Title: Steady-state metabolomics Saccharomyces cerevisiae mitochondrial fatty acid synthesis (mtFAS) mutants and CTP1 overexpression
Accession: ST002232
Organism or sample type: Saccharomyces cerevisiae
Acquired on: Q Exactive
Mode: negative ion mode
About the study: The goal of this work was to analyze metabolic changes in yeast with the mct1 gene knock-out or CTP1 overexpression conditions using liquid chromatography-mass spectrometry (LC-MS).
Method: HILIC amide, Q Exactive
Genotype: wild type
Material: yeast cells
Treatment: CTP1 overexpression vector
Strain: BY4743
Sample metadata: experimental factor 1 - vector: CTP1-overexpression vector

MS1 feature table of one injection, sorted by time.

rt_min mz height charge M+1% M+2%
5.79 97.041 4.3e6 - - -
5.79 148.063 4.0e6 - - -
5.79 131.045 3.7e6 - - -
5.79 170.073 3.6e6 - - -
5.79 213.078 3.3e6 - - -
5.79 164.083 3.2e6 - - -
5.79 151.099 3.2e6 - - -
5.79 129.046 3.1e6 - - -
5.79 131.062 3.1e6 - - -
5.81 115.031 5.9e6 - - -
5.81 82.030 5.2e6 - - -
5.81 203.094 3.8e6 - - -
5.81 197.083 3.6e6 - - -
5.84 133.052 1.3e7 - - -
5.84 82.041 7.1e6 - - -
5.87 133.052 1.3e7 - - -
5.87 135.057 4.6e6 - - -
5.87 424.247 3.7e6 - - -
5.88 82.041 6.6e6 - - -
5.88 81.046 4.5e6 - - -
5.89 138.068 5.2e6 - - -
5.89 176.083 3.6e6 - - -
5.90 134.048 9.9e6 - - -
5.92 133.052 1.1e7 - - -
5.92 82.030 6.6e6 - - -
5.93 134.048 9.0e6 - - -
5.95 134.048 8.0e6 - - -
5.97 133.052 8.7e6 - - -
5.97 82.030 6.1e6 - - -
5.97 82.041 5.2e6 - - -
5.97 178.062 3.8e6 - - -
5.97 166.062 3.7e6 - - -
5.97 151.052 3.3e6 - - -
5.97 190.062 3.3e6 - - -
5.97 139.052 3.1e6 - - -
5.99 82.030 4.9e6 - - -
5.99 82.041 4.1e6 - - -
5.99 98.025 3.6e6 - - -
6.00 134.048 6.6e6 - - -
6.00 83.025 1.5e7 - - -
6.00 134.895 8.9e6 - - -
6.00 82.030 4.5e6 - - -
6.01 133.052 5.7e6 - - -
6.02 522.284 1.0e7 1 30 5
6.02 407.221 4.9e6 1 24 -
6.03 597.305 7.1e6 1 35 -
6.03 82.030 3.6e6 - - -
6.05 134.895 1.2e7 - - -
6.05 96.960 6.4e6 - - -
6.05 132.868 5.3e6 - - -
6.05 136.892 4.0e6 - - -
6.05 612.316 1.1e7 1 32 -
6.05 496.269 1.1e7 1 25 6
6.07 133.052 3.7e6 - - -
6.09 132.868 3.8e6 - - -
6.11 109.041 1.4e7 - - -
6.11 83.025 9.3e6 - - -
6.11 543.258 4.3e6 - - -
6.11 82.030 3.1e6 - - -
6.12 134.895 9.4e6 - - -
6.12 132.868 6.1e6 - - -
6.12 134.865 3.2e6 - - -
6.12 136.892 3.1e6 - - -
6.13 122.025 6.1e6 - - -
6.14 132.868 9.8e6 - - -
6.14 136.892 6.0e6 - - -
6.14 134.865 5.3e6 - - -
6.14 116.929 4.2e6 - - -
6.18 134.048 4.1e6 - - -
6.21 83.025 7.9e6 - - -
6.22 133.051 5.5e6 - - -
6.22 134.048 3.6e6 - - -
6.24 134.895 7.7e6 - - -
6.24 210.945 5.4e6 - - -
6.25 333.009 8.6e6 - - -
6.25 348.983 3.0e6 - - -
6.27 83.025 6.0e6 - - -
6.29 134.895 8.0e6 - - -
6.30 83.025 7.6e6 - - -
6.32 89.025 6.0e6 - - -
6.34 134.895 1.4e7 - - -
6.34 136.892 4.1e6 - - -
6.34 134.048 3.5e6 - - -
6.34 83.025 6.1e6 - - -
6.37 83.025 6.0e6 - - -
6.40 134.048 3.2e6 - - -
6.44 83.025 7.0e6 - - -
6.46 134.895 8.4e6 - - -
6.50 268.077 4.8e6 - - -
6.57 134.895 5.5e6 - - -
6.64 215.083 3.4e6 - - -
6.64 408.097 6.6e6 1 17 4
6.64 201.026 4.8e6 1 14 -
6.64 318.029 4.0e6 1 15 -
6.64 219.107 3.1e6 - - -
6.66 88.041 3.8e6 - - -
6.71 111.020 3.0e6 1 6 -
6.74 91.030 8.2e6 - - -
6.75 83.025 5.9e6 - - -
6.77 160.062 1.1e7 1 10 -
6.77 134.895 7.0e6 - - -
6.77 132.868 5.3e6 - - -
6.77 172.062 4.8e6 - - -
6.77 111.020 4.0e6 - - -
6.81 111.020 4.3e6 - - -
6.81 180.067 3.7e6 - - -
6.82 130.092 8.4e6 - - -
6.82 145.052 5.0e6 - - -
6.83 429.154 3.0e6 - - -
6.84 445.129 3.2e6 1 26 -
6.84 132.868 1.1e7 - - -
6.84 134.865 5.3e6 - - -
6.84 116.929 4.8e6 - - -
6.84 74.025 4.2e6 - - -
6.84 136.863 3.1e6 - - -
6.85 134.895 1.1e7 - - -
6.85 157.062 8.4e6 1 6 -
6.85 123.902 7.4e6 - - -
6.85 242.003 6.3e6 - - -
6.85 116.036 6.0e6 - - -
6.85 408.097 5.4e6 1 15 -
6.85 136.892 3.7e6 - - -
6.85 155.010 3.2e6 - - -
6.85 75.009 3.0e6 - - -
6.85 219.078 4.4e6 - - -
6.85 83.025 5.3e6 - - -
6.86 142.066 4.8e6 1 14 -
6.86 72.009 3.3e6 - - -
6.87 159.093 9.3e6 1 11 -
6.87 130.041 6.2e6 - - -
6.87 83.025 4.6e6 - - -
6.88 116.051 1.3e7 1 11 -
6.88 231.078 6.5e6 1 11 -
6.88 192.067 6.4e6 1 11 -
6.89 422.029 3.3e6 - - -
6.90 70.030 4.7e6 - - -
6.90 158.023 4.7e6 - - -
6.90 130.041 6.7e6 - - -
6.91 144.046 3.4e6 - - -
6.91 337.040 1.3e7 1 11 -
6.91 194.951 9.1e6 - - -
6.91 96.009 5.8e6 - - -
6.91 257.951 5.7e6 - - -
6.91 353.014 5.3e6 - - -
6.92 128.040 5.3e6 - - -
6.93 114.033 3.6e6 - - -
6.94 344.040 3.3e6 - - -
6.94 145.052 3.9e6 - - -
6.96 227.961 1.1e7 - - -
6.96 194.951 7.9e6 - - -
6.96 298.963 6.0e6 - - -
6.96 145.052 4.0e6 - - -
6.96 254.956 3.2e6 - - -
6.97 279.060 3.1e6 - - -
6.98 209.950 4.2e6 - - -
6.99 238.940 1.5e7 - - -
6.99 315.050 1.1e7 1 8 -
6.99 315.059 8.8e6 - - -
6.99 194.951 7.0e6 - - -
6.99 298.963 6.8e6 - - -
6.99 257.950 5.1e6 - - -
6.99 155.010 3.5e6 - - -
6.99 247.094 3.2e6 - - -
6.99 83.025 5.0e6 - - -
7.00 131.095 1.5e7 - - -
7.00 131.085 6.7e6 - - -
7.01 115.921 1.2e7 - - -
7.01 238.940 1.2e7 - - -
7.01 209.950 7.2e6 - - -
7.01 194.951 6.5e6 - - -
7.01 155.010 4.2e6 - - -
7.01 317.045 3.6e6 - - -
7.02 377.123 6.1e6 1 13 -
7.02 132.094 3.6e6 - - -
7.02 171.068 7.3e6 1 16 -
7.02 118.042 6.9e6 - - -
7.02 121.052 5.2e6 - - -
7.02 183.068 3.4e6 - - -
7.02 186.079 3.1e6 - - -
7.03 109.041 1.2e7 - - -
7.03 145.052 8.2e6 1 8 -
7.03 83.025 7.9e6 - - -
7.03 107.037 7.6e6 - - -
7.03 159.068 5.5e6 - - -
7.03 128.072 4.5e6 - - -
7.03 133.052 4.2e6 - - -
7.03 453.191 4.1e6 1 31 64
7.03 146.073 3.7e6 - - -
7.03 160.052 3.5e6 - - -
7.03 107.026 3.3e6 - - -
7.03 82.030 3.3e6 - - -
7.03 238.940 1.4e7 - - -
7.03 136.892 9.5e6 - - -
7.03 100.934 6.8e6 - - -
7.03 194.950 6.5e6 - - -
7.03 228.960 6.2e6 - - -
7.03 383.059 5.1e6 - - -
7.03 132.868 4.9e6 - - -
7.03 242.003 4.7e6 - - -
7.03 99.926 4.2e6 - - -
